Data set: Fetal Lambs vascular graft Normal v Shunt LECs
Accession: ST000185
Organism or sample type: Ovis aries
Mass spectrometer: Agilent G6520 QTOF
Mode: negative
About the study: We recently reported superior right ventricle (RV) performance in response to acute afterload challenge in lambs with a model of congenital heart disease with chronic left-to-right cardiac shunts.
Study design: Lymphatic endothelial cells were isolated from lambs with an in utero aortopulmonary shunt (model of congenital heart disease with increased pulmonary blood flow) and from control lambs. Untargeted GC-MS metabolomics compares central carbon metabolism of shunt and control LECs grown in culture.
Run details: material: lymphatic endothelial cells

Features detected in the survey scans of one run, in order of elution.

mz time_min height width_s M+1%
305.219 27.53 9.8e2 15 -
337.899 27.54 1.4e3 8 -
234.921 27.54 1.4e3 40 -
288.908 27.54 8.6e2 6 -
286.913 27.56 1.7e3 74 -
243.968 27.59 1.3e3 55 -
305.214 27.59 1.1e3 20 -
445.186 27.59 1.1e3 9 -
536.808 27.59 1.0e3 30 -
233.924 27.61 1.3e3 76 -
196.888 27.61 1.2e3 8 -
267.148 27.61 9.3e2 19 -
594.774 27.61 8.7e2 29 -
380.974 27.61 8.3e2 24 -
233.045 27.63 1.4e3 15 -
278.944 27.63 1.1e3 24 -
256.897 27.63 1.1e3 28 -
220.923 27.63 8.8e2 51 -
177.038 27.64 1.1e3 12 -
291.198 27.64 1.0e3 18 -
402.972 27.64 8.7e2 13 -
252.905 27.66 9.9e2 15 -
223.024 27.68 1.0e3 17 -
434.885 27.68 8.4e2 8 -
350.848 27.68 8.3e2 11 -
210.930 27.69 1.1e3 55 -
319.231 27.69 8.2e2 7 -
277.203 27.71 8.8e2 17 -
220.921 27.71 8.2e2 7 -
280.975 27.73 8.9e2 12 -
552.820 27.73 8.3e2 58 -
342.959 27.74 1.1e3 18 -
278.946 27.74 9.7e2 4 -
460.905 27.74 9.1e2 37 -
406.868 27.76 1.0e3 17 -
581.368 27.76 9.2e2 34 -
459.292 27.76 8.7e2 24 -
174.956 27.78 1.7e3 25 -
438.856 27.78 1.5e3 60 -
338.898 27.78 1.1e3 22 -
284.270 27.79 1.1e3 10 -
330.978 27.79 9.7e2 31 -
1015.984 27.83 1.7e3 38 -
780.023 27.84 1.2e3 5 -
280.238 27.84 1.1e3 11 -
445.186 27.86 1.3e3 16 -
254.900 27.88 1.2e3 21 -
250.021 27.88 9.5e2 12 -
256.897 27.88 9.0e2 14 -
194.934 27.89 1.7e3 8 -
473.846 27.89 1.6e3 50 -
408.864 27.89 1.4e3 71 -
338.894 27.89 1.2e3 4 -
997.011 27.89 1.1e3 64 -
264.037 27.89 9.4e2 21 -
297.150 27.91 1.0e3 10 -
984.993 27.91 8.8e2 31 -
230.985 27.93 8.8e2 13 -
218.924 27.94 1.1e3 63 -
335.901 27.96 1.6e3 66 -
223.025 27.96 1.0e3 8 -
247.051 27.96 9.6e2 10 -
398.865 27.98 1.8e3 16 -
494.944 27.98 8.6e2 30 -
337.899 27.99 1.4e3 9 -
203.013 27.99 1.0e3 14 -
342.965 28.01 9.2e2 7 -
356.992 28.03 9.4e2 61 -
171.102 28.03 8.7e2 16 -
293.183 28.04 1.5e3 33 -
408.860 28.04 1.4e3 11 -
173.957 28.06 1.7e3 34 -
222.025 28.06 1.4e3 12 -
338.898 28.08 1.0e3 13 -
250.019 28.09 9.0e2 5 -
297.154 28.09 8.4e2 12 -
780.028 28.11 1.3e3 75 -
337.898 28.13 1.4e3 33 -
177.038 28.13 1.3e3 64 -
192.883 28.14 1.6e3 47 -
223.021 28.14 1.4e3 31 -
252.905 28.14 1.1e3 12 -
243.970 28.14 1.1e3 11 -
434.881 28.14 1.0e3 37 -
241.215 28.14 9.6e2 31 -
443.259 28.14 9.5e2 12 -
413.849 28.14 8.8e2 13 -
398.861 28.16 1.6e3 30 -
218.922 28.16 1.2e3 24 -
285.098 28.16 1.1e3 17 -
445.194 28.16 1.1e3 8 -
272.882 28.16 9.7e2 49 -
482.948 28.16 9.4e2 13 -
1031.020 28.16 8.5e2 15 -
294.890 28.16 8.4e2 8 -
209.004 28.18 9.0e2 14 -
312.169 28.18 8.9e2 20 -
396.218 28.19 9.2e2 29 -
174.955 28.21 1.3e3 18 -
161.003 28.21 1.1e3 86 -
